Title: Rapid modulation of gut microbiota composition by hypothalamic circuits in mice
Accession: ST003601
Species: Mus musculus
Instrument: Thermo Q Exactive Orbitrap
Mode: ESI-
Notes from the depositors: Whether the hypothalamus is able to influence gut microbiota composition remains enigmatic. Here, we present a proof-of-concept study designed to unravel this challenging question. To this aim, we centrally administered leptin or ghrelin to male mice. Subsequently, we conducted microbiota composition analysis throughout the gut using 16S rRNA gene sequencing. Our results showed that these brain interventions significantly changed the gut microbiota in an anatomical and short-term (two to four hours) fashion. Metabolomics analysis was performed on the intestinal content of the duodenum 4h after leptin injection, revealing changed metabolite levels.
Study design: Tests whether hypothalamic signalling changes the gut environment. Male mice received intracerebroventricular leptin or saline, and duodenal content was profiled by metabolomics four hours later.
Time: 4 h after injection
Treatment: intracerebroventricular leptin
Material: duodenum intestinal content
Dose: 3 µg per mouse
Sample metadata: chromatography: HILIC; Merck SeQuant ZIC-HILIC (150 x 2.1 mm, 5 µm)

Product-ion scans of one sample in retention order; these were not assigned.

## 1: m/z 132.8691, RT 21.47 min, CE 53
Major (> 50 %) at m/z 132.869.
Moderate (10–50 %) at m/z 53.957	68.996	71.014	99.021.

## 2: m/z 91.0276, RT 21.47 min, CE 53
Major (> 50 %) at m/z 51.758	60.421	62.430	63.631	68.216.

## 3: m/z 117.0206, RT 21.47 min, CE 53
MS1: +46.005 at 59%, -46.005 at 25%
Major (> 50 %) at m/z 73.030.
Moderate (10–50 %) at m/z 53.826	60.727	80.287	91.690	91.992	99.927.

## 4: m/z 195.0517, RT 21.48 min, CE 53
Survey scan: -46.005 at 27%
Major (> 50 %) at m/z 52.806	77.631	83.256	86.612	93.808	136.582	164.101.

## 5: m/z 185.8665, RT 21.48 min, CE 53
Major (> 50 %) at m/z 61.988	139.874.
Moderate (10–50 %) at m/z 57.976	91.994	141.107	157.885.

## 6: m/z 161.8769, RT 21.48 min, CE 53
Major (> 50 %) at m/z 143.867	161.877.
Moderate (10–50 %) at m/z 54.500	58.828	62.236	62.244	91.994.

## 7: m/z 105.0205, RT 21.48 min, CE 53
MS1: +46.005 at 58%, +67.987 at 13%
Major (> 50 %) at m/z 59.014.
Moderate (10–50 %) at m/z 55.832	84.985	105.021.
Minor (≤ 10 %) at m/z 59.422.

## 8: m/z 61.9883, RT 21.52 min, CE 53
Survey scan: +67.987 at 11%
Major (> 50 %) at m/z 61.988.

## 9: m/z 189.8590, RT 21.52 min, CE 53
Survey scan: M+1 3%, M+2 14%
Major (> 50 %) at m/z 61.988	143.867.
Moderate (10–50 %) at m/z 161.877.
Minor (≤ 10 %) at m/z 189.859.

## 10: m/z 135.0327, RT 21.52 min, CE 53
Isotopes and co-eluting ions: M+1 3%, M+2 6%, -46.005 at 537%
Major (> 50 %) at m/z 92.026	135.033.
Moderate (10–50 %) at m/z 65.015	66.010	89.025.
Minor (≤ 10 %) at m/z 91.993	106.030	110.980.

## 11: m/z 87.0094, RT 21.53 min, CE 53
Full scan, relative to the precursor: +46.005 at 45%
Major (> 50 %) at m/z 68.031	69.115	76.280.

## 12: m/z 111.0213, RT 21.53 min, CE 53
Major (> 50 %) at m/z 111.021.
Moderate (10–50 %) at m/z 78.959	86.029	91.991.

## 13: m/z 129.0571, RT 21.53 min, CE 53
Major (> 50 %) at m/z 84.944.
Moderate (10–50 %) at m/z 68.173	77.115	80.787	91.990	101.914	102.540.

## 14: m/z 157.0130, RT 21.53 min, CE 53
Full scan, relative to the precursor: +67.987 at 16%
Major (> 50 %) at m/z 89.025	91.991.
Moderate (10–50 %) at m/z 63.889	73.984	77.959	95.087	132.026.

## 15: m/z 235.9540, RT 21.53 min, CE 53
Major (> 50 %) at m/z 61.988.
Moderate (10–50 %) at m/z 91.990	204.067.
Minor (≤ 10 %) at m/z 110.024	175.987	183.200.

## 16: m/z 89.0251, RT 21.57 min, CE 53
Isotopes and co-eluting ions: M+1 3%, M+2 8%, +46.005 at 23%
Major (> 50 %) at m/z 89.025.
Minor (≤ 10 %) at m/z 53.345	54.337	68.629	71.014.

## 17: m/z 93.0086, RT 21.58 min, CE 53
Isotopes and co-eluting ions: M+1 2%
Major (> 50 %) at m/z 57.896	63.070	65.950.

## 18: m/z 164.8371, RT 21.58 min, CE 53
Major (> 50 %) at m/z 164.837.
Moderate (10–50 %) at m/z 78.906	78.960	91.993.

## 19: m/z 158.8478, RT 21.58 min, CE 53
Major (> 50 %) at m/z 91.990	158.848.
Moderate (10–50 %) at m/z 78.269	134.555	140.544.

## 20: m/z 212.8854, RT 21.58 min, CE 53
Major (> 50 %) at m/z 61.988	120.901.
Moderate (10–50 %) at m/z 91.989	140.111.

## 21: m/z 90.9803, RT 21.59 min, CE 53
Major (> 50 %) at m/z 59.778	67.828	68.912	76.095	78.938	86.715.

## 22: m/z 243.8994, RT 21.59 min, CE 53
Major (> 50 %) at m/z 61.988.
Moderate (10–50 %) at m/z 91.989	103.920	109.076	146.051	162.124.

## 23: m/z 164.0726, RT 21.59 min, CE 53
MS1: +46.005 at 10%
Major (> 50 %) at m/z 51.192	53.827	61.271	67.600	89.147	91.992	134.739	141.364	152.846	164.074.

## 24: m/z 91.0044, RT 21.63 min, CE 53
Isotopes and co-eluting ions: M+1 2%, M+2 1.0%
Major (> 50 %) at m/z 52.774	54.884	56.347	83.713.

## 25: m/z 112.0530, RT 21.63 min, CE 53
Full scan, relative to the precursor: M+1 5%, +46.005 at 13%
Major (> 50 %) at m/z 112.053.
Minor (≤ 10 %) at m/z 53.931	80.948	91.994	98.004.

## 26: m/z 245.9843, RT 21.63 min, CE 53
Major (> 50 %) at m/z 61.988.
Minor (≤ 10 %) at m/z 68.996	91.989	115.589.

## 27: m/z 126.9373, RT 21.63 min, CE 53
Major (> 50 %) at m/z 82.947.
Moderate (10–50 %) at m/z 64.080	91.990.

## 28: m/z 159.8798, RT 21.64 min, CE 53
Major (> 50 %) at m/z 61.988	141.870	159.880.
Moderate (10–50 %) at m/z 89.080	116.984.

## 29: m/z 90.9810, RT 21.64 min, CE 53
Major (> 50 %) at m/z 51.141	55.425	68.702	74.684	87.789.

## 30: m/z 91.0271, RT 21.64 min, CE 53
Major (> 50 %) at m/z 63.247.

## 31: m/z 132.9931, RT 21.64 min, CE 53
Major (> 50 %) at m/z 68.996.
Moderate (10–50 %) at m/z 53.927	91.992	110.955	115.005	126.850.

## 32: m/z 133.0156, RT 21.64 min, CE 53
Major (> 50 %) at m/z 68.996.
Moderate (10–50 %) at m/z 71.014	115.005.

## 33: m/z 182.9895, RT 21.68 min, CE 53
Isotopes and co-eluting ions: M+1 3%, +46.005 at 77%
Major (> 50 %) at m/z 68.996.
Moderate (10–50 %) at m/z 112.987.

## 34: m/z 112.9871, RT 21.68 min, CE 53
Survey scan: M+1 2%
Major (> 50 %) at m/z 68.996.
Minor (≤ 10 %) at m/z 91.990	112.987.

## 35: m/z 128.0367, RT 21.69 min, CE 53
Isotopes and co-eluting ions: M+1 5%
Major (> 50 %) at m/z 128.037.
Moderate (10–50 %) at m/z 91.991.
Minor (≤ 10 %) at m/z 55.233	55.693	67.740	68.417	78.591	106.487.

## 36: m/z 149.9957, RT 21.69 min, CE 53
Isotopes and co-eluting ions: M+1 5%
Major (> 50 %) at m/z 59.086	69.938	91.990	117.338.

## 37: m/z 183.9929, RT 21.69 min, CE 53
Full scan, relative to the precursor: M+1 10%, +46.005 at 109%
Major (> 50 %) at m/z 68.996.
Moderate (10–50 %) at m/z 57.976	69.999	112.987	113.990	134.883.

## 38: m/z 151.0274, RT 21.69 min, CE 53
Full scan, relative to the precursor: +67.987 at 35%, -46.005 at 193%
Major (> 50 %) at m/z 64.906	91.991	108.022	151.028.
Moderate (10–50 %) at m/z 89.914.

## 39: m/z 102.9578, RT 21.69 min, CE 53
Major (> 50 %) at m/z 91.993.
Moderate (10–50 %) at m/z 63.714	80.067.

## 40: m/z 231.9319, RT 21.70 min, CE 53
Major (> 50 %) at m/z 61.988.
Moderate (10–50 %) at m/z 64.902	99.927	177.964.
